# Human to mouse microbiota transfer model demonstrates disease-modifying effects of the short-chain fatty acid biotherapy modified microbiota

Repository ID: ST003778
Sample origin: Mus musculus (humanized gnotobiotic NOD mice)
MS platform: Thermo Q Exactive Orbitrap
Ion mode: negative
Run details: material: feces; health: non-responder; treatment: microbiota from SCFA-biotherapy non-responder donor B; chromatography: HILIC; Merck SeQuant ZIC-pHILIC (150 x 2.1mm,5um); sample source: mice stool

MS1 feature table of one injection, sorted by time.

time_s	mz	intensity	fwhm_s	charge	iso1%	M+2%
869	460.1674	3.1e5	15	-	-	-
869	215.0670	2.8e5	30	-	-	-
869	267.0294	2.7e5	36	-	-	-
870	278.0880	8.1e5	32	-	-	-
870	194.0324	7.7e5	14	-	-	-
870	315.0724	5.0e5	15	-	-	-
870	444.1371	4.8e5	18	-	-	-
870	209.1041	4.5e5	11	-	-	-
870	275.0761	4.4e5	26	-	-	-
870	187.0248	3.4e5	21	-	-	-
870	261.0728	3.1e5	16	-	-	-
870	455.2366	2.7e5	10	-	-	-
871	165.0192	1.8e6	24	1	12	-
871	266.0881	1.5e6	47	1	13	-
871	256.0938	6.6e5	26	-	-	-
871	123.0613	4.9e5	16	-	-	-
871	395.0505	3.2e5	14	-	-	-
872	260.0771	9.3e5	56	-	-	-
872	244.0824	7.5e5	22	-	-	-
872	374.1674	6.9e5	15	-	-	-
872	210.0400	3.2e5	54	-	-	-
872	167.0348	3.1e5	41	-	-	-
872	327.1173	2.7e5	20	-	-	-
872	400.1459	2.5e5	19	-	-	-
873	206.0569	1.1e6	36	-	-	-
873	196.0284	4.1e5	26	-	-	-
873	112.0515	3.2e5	23	-	-	-
874	259.0125	4.4e5	20	-	-	-
874	404.1779	3.6e5	10	-	-	-
874	226.0832	3.0e5	17	-	-	-
875	89.0242	1.5e6	34	-	-	-
875	270.0612	9.9e5	26	-	-	-
875	217.0287	7.1e5	18	-	-	-
875	155.0653	6.4e5	18	-	-	-
875	446.1773	5.2e5	41	-	-	-
875	417.1614	3.8e5	51	-	-	-
875	225.0614	3.6e5	25	-	-	-
875	396.1484	3.0e5	23	-	-	-
875	163.0728	2.9e5	16	-	-	-
875	227.1382	2.7e5	15	-	-	-
875	309.1082	2.5e5	15	-	-	-
875	215.0227	2.4e5	28	-	-	-
876	94.9805	2.5e6	9	-	-	-
876	243.0619	8.5e5	27	-	-	-
876	146.0664	5.2e5	6	-	-	-
876	501.0952	4.0e5	20	-	-	-
877	285.0284	9.3e5	18	-	-	-
877	300.1200	7.2e5	25	-	-	-
877	425.1676	4.4e5	23	-	-	-
877	87.0086	3.4e5	32	-	-	-
878	164.0716	1.4e6	29	1	14	-
878	368.0983	3.1e5	16	-	-	-
878	367.1046	2.4e5	15	-	-	-
878	314.1355	2.0e6	16	-	-	-
878	392.1177	2.8e5	21	-	-	-
878	291.1560	2.7e5	16	-	-	-
879	271.1290	5.8e5	18	-	-	-
879	227.0230	4.7e5	26	-	-	-
879	329.0861	4.0e5	14	-	-	-
879	365.1200	2.7e5	14	-	-	-
879	251.0407	2.5e5	27	-	-	-
879	383.1568	2.5e5	14	-	-	-
879	307.0668	2.5e5	20	-	-	-
880	200.0563	1.4e6	39	-	-	-
880	299.0407	1.1e6	21	-	-	-
880	247.0457	4.9e5	32	-	-	-
880	408.1503	4.2e5	37	-	-	-
880	299.0782	2.7e5	23	-	-	-
880	293.0330	2.7e5	36	-	-	-
880	354.1041	2.5e5	12	-	-	-
880	360.0927	2.5e5	30	-	-	-
880	359.1188	2.4e5	16	-	-	-
881	202.0832	1.1e6	15	-	-	-
881	326.1094	9.7e5	36	-	-	-
881	311.0557	8.0e5	56	-	-	-
881	223.1088	4.9e5	15	-	-	-
881	286.1057	4.3e5	49	-	-	-
881	268.0131	2.4e5	20	-	-	-
882	241.0355	9.8e5	26	-	-	-
882	146.0262	9.4e5	13	-	-	-
882	411.1619	3.4e5	18	-	-	-
882	331.1262	2.9e5	25	-	-	-
883	349.1612	7.0e5	29	-	-	-
883	174.0769	5.2e5	57	-	-	-
883	161.0565	2.8e5	18	-	-	-
884	187.1086	2.2e6	15	1	9	-
884	173.0566	8.5e5	17	-	-	-
884	257.0775	4.8e5	47	-	-	-
885	88.0402	1.8e6	7	-	-	-
885	316.0690	3.5e5	30	-	-	-
886	222.9915	8.1e5	20	-	-	-
886	318.0822	2.4e5	19	-	-	-
887	300.0843	9.2e5	23	-	-	-
887	146.0686	7.9e5	20	-	-	-
887	484.1664	2.9e5	42	-	-	-
887	216.0597	2.9e5	15	-	-	-
887	87.0084	2.9e5	5	-	-	-
887	459.1726	2.4e5	63	-	-	-
888	271.0575	4.4e5	16	-	-	-
888	228.0512	4.1e5	58	-	-	-
888	317.0868	3.2e5	21	-	-	-
888	336.1491	2.3e5	12	-	-	-
888	234.0617	1.5e6	22	-	-	-
888	265.0828	1.2e6	20	-	-	-
888	259.0821	5.0e5	23	-	-	-
888	348.0914	4.4e5	34	-	-	-
888	279.0177	4.2e5	26	-	-	-
888	317.1351	2.3e5	25	-	-	-
889	88.0402	2.5e6	11	-	-	-
889	150.0228	1.4e6	21	-	-	-
889	146.0336	1.4e6	14	-	-	-
889	273.0612	1.3e6	73	-	-	-
889	276.0723	7.4e5	33	-	-	-
889	415.1800	7.3e5	17	-	-	-
889	146.0616	6.8e5	10	-	-	-
889	153.0554	5.7e5	24	-	-	-
889	169.0309	4.7e5	17	-	-	-
889	416.1193	3.8e5	32	-	-	-
889	291.0717	3.7e5	23	-	-	-
889	447.1729	3.0e5	39	-	-	-
889	225.0990	2.9e5	21	-	-	-
890	290.0703	6.6e5	17	-	-	-
890	312.1202	3.6e5	10	-	-	-
890	300.0475	3.4e5	18	-	-	-
890	261.0611	3.0e5	63	-	-	-
890	298.1043	2.7e5	44	-	-	-
890	379.1350	2.4e5	28	-	-	-
891	315.0816	2.1e6	13	-	-	-
891	232.0459	1.8e6	18	-	-	-
891	146.0364	9.8e5	18	-	-	-
891	186.0262	6.0e5	22	-	-	-
891	184.0015	5.9e5	16	-	-	-
891	526.1011	4.3e5	14	-	-	-
891	307.0520	3.4e5	15	-	-	-
891	209.0452	3.4e5	21	-	-	-
891	270.1094	3.2e5	17	-	-	-
891	401.1665	2.9e5	19	-	-	-
891	486.0898	2.8e5	14	-	-	-
891	344.0969	2.6e5	15	-	-	-
891	397.1463	2.5e5	10	-	-	-
892	286.0599	2.3e6	64	1	10	-
892	152.0595	2.2e6	16	-	-	-
892	303.0716	2.0e6	24	-	-	-
892	301.0532	9.9e5	17	-	-	-
892	245.0775	6.3e5	17	-	-	-
892	222.0436	4.3e5	21	-	-	-
892	288.0815	4.2e5	27	-	-	-
892	319.0662	3.9e5	25	-	-	-
892	331.0461	3.6e5	11	-	-	-
892	272.1250	3.6e5	25	-	-	-
892	92.0473	3.5e5	16	-	-	-
892	368.1194	3.0e5	23	-	-	-
892	313.1142	2.9e5	47	-	-	-
892	280.0486	2.5e5	25	-	-	-
892	279.0719	2.5e5	35	-	-	-
893	130.0508	2.4e6	41	-	-	-
893	148.0498	1.5e6	16	-	-	-
893	202.0032	1.3e6	17	-	-	-
893	208.0202	5.6e5	24	-	-	-
893	280.0927	4.7e5	25	-	-	-
893	487.1740	4.0e5	16	-	-	-
893	204.0877	3.8e5	24	-	-	-
893	371.1569	3.2e5	19	-	-	-
893	420.1328	3.1e5	33	-	-	-
893	453.1011	2.7e5	6	-	-	-
893	321.0799	2.4e5	31	-	-	-
894	147.0431	7.0e5	18	-	-	-
894	297.1453	5.2e5	12	-	-	-
894	248.0232	4.1e5	18	-	-	-
894	126.0559	3.9e5	20	-	-	-
894	453.1718	3.6e5	8	-	-	-
894	330.0965	3.3e5	19	-	-	-
894	337.0615	3.0e5	16	-	-	-
894	316.0853	2.7e5	10	-	-	-
894	300.1558	2.4e5	23	-	-	-
894	275.1080	2.4e5	16	-	-	-
894	222.0764	2.3e5	22	-	-	-
895	224.0675	1.4e6	21	1	13	-
895	131.0348	1.3e6	43	-	-	-
895	146.0649	1.3e6	7	-	-	-
895	325.0347	1.2e6	14	-	-	-
895	146.0553	1.1e6	15	-	-	-
895	335.1458	9.9e5	20	-	-	-
895	146.0229	7.3e5	10	-	-	-
895	146.0300	7.1e5	15	-	-	-
895	257.1253	5.4e5	17	-	-	-
895	241.0022	3.7e5	17	-	-	-
895	435.1140	3.3e5	15	-	-	-
895	488.1617	3.0e5	27	-	-	-
895	156.0301	2.8e5	27	-	-	-
895	270.0733	2.6e5	30	-	-	-
896	146.0254	1.0e6	5	-	-	-
896	280.1045	7.6e5	19	-	-	-
896	445.1568	6.5e5	23	-	-	-
896	142.0509	4.8e5	44	-	-	-
896	174.0116	2.8e5	16	-	-	-
896	444.1787	2.5e5	32	-	-	-
896	240.0049	2.4e5	7	-	-	-
896	474.1784	2.4e5	28	-	-	-
897	340.1253	1.4e6	24	-	-	-
897	176.0446	6.4e5	39	-	-	-
897	430.1934	2.6e5	41	-	-	-
898	263.0599	7.2e5	23	-	-	-
898	290.0875	6.6e5	30	-	-	-
898	430.2299	5.6e5	18	-	-	-
898	403.1463	3.9e5	22	-	-	-
898	304.0758	2.7e5	25	-	-	-
899	124.0400	2.1e6	23	-	-	-
899	308.0986	1.8e6	25	1	16	-
899	391.1718	9.4e5	19	-	-	-
899	196.0614	7.4e5	23	-	-	-
899	219.0509	6.6e5	29	-	-	-
899	306.1194	6.2e5	32	-	-	-
899	301.0789	5.6e5	50	-	-	-
899	329.1347	3.7e5	17	-	-	-
899	174.0561	3.7e5	10	-	-	-
899	240.0766	3.4e5	14	-	-	-
899	174.0283	3.2e5	19	-	-	-
899	157.1232	2.4e5	13	-	-	-
899	355.1503	5.7e5	16	-	-	-
899	389.1675	4.2e5	23	-	-	-
899	240.0910	3.4e5	6	-	-	-
900	272.1448	1.5e6	16	-	-	-
900	242.0546	7.0e5	28	-	-	-
900	188.1038	6.2e5	15	-	-	-
900	269.0887	5.9e5	37	-	-	-
900	464.2145	5.5e5	11	-	-	-
900	283.1048	3.4e5	26	-	-	-
900	418.1924	3.3e5	5	-	-	-
900	188.0675	2.9e5	16	-	-	-
900	144.0777	2.4e5	15	-	-	-
901	223.0280	1.2e6	24	-	-	-
901	451.1930	7.3e5	55	1	31	-
901	229.0351	6.7e5	35	-	-	-
901	167.0436	6.4e5	12	-	-	-
902	89.0242	1.7e6	5	-	-	-
902	346.1269	7.0e5	12	-	-	-
902	127.0512	4.9e5	13	-	-	-
902	293.1235	4.4e5	13	-	-	-
902	487.1672	3.0e5	12	-	-	-
902	94.0297	3.0e5	19	-	-	-
902	179.0273	2.7e5	13	-	-	-
903	119.0348	1.1e6	50	-	-	-
903	196.0229	2.5e5	16	-	-	-
904	101.0242	1.5e6	56	-	-	-
904	152.0725	8.8e5	16	-	-	-
904	173.0929	8.1e5	16	-	-	-
904	344.1105	3.1e5	18	-	-	-
905	160.0614	1.3e6	25	-	-	-
905	143.0349	1.0e6	53	-	-	-
905	199.0247	9.5e5	47	-	-	-
905	456.2500	5.8e5	42	-	-	-
905	359.1201	3.2e5	11	-	-	-
905	273.0734	2.6e5	32	-	-	-
906	113.0243	1.8e6	54	-	-	-
906	145.0506	4.8e5	21	-	-	-
906	149.0454	4.7e5	31	-	-	-
906	357.1419	4.4e5	23	-	-	-
906	291.1196	3.4e5	25	-	-	-
906	153.0172	2.6e5	21	-	-	-
907	260.1249	1.7e6	15	-	-	-
907	141.0167	5.7e5	21	-	-	-
907	343.9945	2.6e5	49	-	-	-
908	89.0243	1.7e6	13	-	-	-
908	175.0247	1.1e6	23	-	-	-
908	378.1037	6.1e5	21	-	-	-
908	314.0865	4.9e5	16	-	-	-
908	277.1045	4.7e5	19	-	-	-
908	313.1518	2.7e5	17	-	-	-
909	423.1187	3.9e5	19	-	-	-
909	241.0935	3.0e5	23	-	-	-
909	531.2774	3.0e5	18	-	-	-
909	479.1990	1.7e6	20	-	-	-
909	245.0665	8.2e5	18	-	-	-
909	218.0295	4.5e5	16	-	-	-
909	401.1573	3.0e5	21	-	-	-
909	423.0594	2.9e5	28	-	-	-
909	287.1247	2.6e5	43	-	-	-
910	211.0012	8.8e5	22	-	-	-
910	373.1598	8.0e5	15	-	-	-
910	332.1460	8.0e5	30	-	-	-
910	286.0780	3.6e5	47	-	-	-
910	310.0679	3.4e5	15	-	-	-
910	239.0665	2.6e5	28	-	-	-
910	172.0615	2.5e5	27	-	-	-
911	265.0564	8.4e5	19	-	-	-
911	213.0403	5.1e5	37	-	-	-
911	189.0404	4.3e5	30	-	-	-
911	312.0940	3.4e5	13	-	-	-
911	261.0727	3.0e5	16	-	-	-
911	211.0557	2.5e5	15	-	-	-
912	159.0297	1.3e6	25	-	-	-
912	115.0035	1.0e6	24	-	-	-
912	379.1718	5.0e5	28	-	-	-
912	365.1204	3.2e5	72	-	-	-
912	132.0398	2.5e5	7	-	-	-
912	437.1402	2.4e5	17	-	-	-
913	316.1150	1.0e6	30	-	-	-
913	191.0560	8.3e5	26	-	-	-
913	114.0195	4.6e5	31	-	-	-
913	340.1089	4.3e5	13	-	-	-
913	451.1662	3.8e5	15	-	-	-
913	320.1353	3.6e5	16	-	-	-
913	480.2037	3.6e5	20	-	-	-
914	154.0120	2.3e6	17	1	5	-
914	171.0063	1.8e6	14	1	22	-
914	247.0934	8.0e5	22	-	-	-
914	190.0718	6.7e5	17	-	-	-
914	338.0880	3.4e5	20	-	-	-
914	289.0560	2.4e5	27	-	-	-
914	486.1827	2.4e5	24	-	-	-
915	284.0445	5.6e5	29	-	-	-
915	318.0821	4.5e5	27	-	-	-
916	374.1683	1.5e6	17	1	18	-
916	246.0440	1.5e6	19	-	-	-
916	171.0298	8.2e5	22	-	-	-
916	187.9875	5.1e5	16	-	-	-
916	290.0449	4.0e5	36	-	-	-
916	210.0517	2.8e5	16	-	-	-
916	306.1384	2.8e5	20	-	-	-
916	132.0404	2.7e5	5	-	-	-
916	329.1106	2.5e5	13	-	-	-
917	217.0828	1.9e6	35	-	-	-
917	229.0464	7.6e5	18	-	-	-
917	193.0175	4.6e5	24	-	-	-
917	169.9860	4.1e5	14	-	-	-
917	157.0141	3.8e5	20	-	-	-
917	413.1075	3.3e5	22	-	-	-
918	90.9712	1.3e6	118	-	-	-
918	321.1170	9.2e5	14	-	-	-
918	382.1356	3.1e5	32	-	-	-
918	384.1882	3.0e5	15	-	-	-
918	458.1414	2.4e5	16	-	-	-
919	218.0127	2.3e6	20	1	8	6
919	305.1353	1.9e6	22	-	-	-
919	251.0230	9.1e5	21	-	-	-
919	334.0332	8.8e5	15	-	-	-
919	255.0725	4.4e5	19	-	-	-
919	115.0399	3.9e5	28	-	-	-
919	265.0758	3.8e5	16	-	-	-
919	283.0968	3.5e5	17	-	-	-
919	253.0930	3.1e5	14	-	-	-
919	126.0196	2.5e5	16	-	-	-
919	388.1470	2.4e5	33	-	-	-
920	198.0406	8.1e5	19	-	-	-
920	282.0647	5.1e5	16	-	-	-
920	266.0767	3.2e5	15	-	-	-
920	268.0489	3.1e5	20	-	-	-
920	437.1768	2.4e5	16	-	-	-
920	281.0334	2.4e5	25	-	-	-
920	448.1564	5.0e5	18	-	-	-
920	194.0318	2.8e5	24	-	-	-
921	230.0304	1.4e6	16	1	12	-
921	323.0281	8.7e5	14	-	-	-
921	408.0958	6.0e5	17	-	-	-
921	137.0536	5.9e5	15	-	-	-
921	131.0461	3.3e5	13	-	-	-
922	491.2659	1.1e6	71	1	31	-
923	259.0457	1.7e6	22	-	-	-
923	336.0935	1.6e6	33	-	-	-
923	202.0356	8.6e5	20	-	-	-
923	432.1988	4.2e5	20	-	-	-
923	174.0770	3.1e5	16	-	-	-
924	486.0906	4.4e5	17	-	-	-
924	430.1575	3.7e5	23	-	-	-
924	200.0677	3.6e5	16	-	-	-
924	377.1557	2.8e5	18	-	-	-
925	301.1161	2.3e6	19	-	-	-
925	102.0558	1.0e6	17	-	-	-
925	293.0995	7.7e5	15	-	-	-
925	187.0248	2.5e5	36	-	-	-
925	380.1195	2.4e5	32	-	-	-
926	317.1100	7.4e5	17	-	-	-
926	476.1516	5.3e5	24	1	21	-
926	387.0921	2.7e5	17	-	-	-
926	304.0674	2.7e5	27	-	-	-
926	232.0825	2.6e5	16	-	-	-
927	243.0509	1.8e6	19	-	-	-
927	166.0145	5.9e5	18	-	-	-
927	385.0441	2.3e5	27	-	-	-
928	244.0459	7.3e5	18	-	-	-
928	274.0555	4.1e5	21	-	-	-
928	242.0781	4.1e5	20	-	-	-
928	146.0822	3.3e5	14	-	-	-
928	162.0408	2.7e5	14	-	-	-
929	357.1048	6.3e5	40	-	-	-
929	356.0986	6.2e5	16	-	-	-
929	182.0458	5.1e5	16	-	-	-
929	114.0559	4.4e5	28	-	-	-
929	330.1435	3.5e5	16	-	-	-
929	413.1311	2.7e5	16	-	-	-
930	260.0887	1.8e6	20	1	11	-
930	402.1036	1.6e6	20	1	23	-
930	258.0384	9.2e5	16	-	-	-
930	434.2141	3.6e5	21	-	-	-
930	351.0388	2.9e5	26	-	-	-
930	369.1294	2.6e5	19	-	-	-
930	278.0881	3.4e5	25	-	-	-
930	306.0822	2.9e5	24	-	-	-
930	302.1195	2.7e5	19	-	-	-
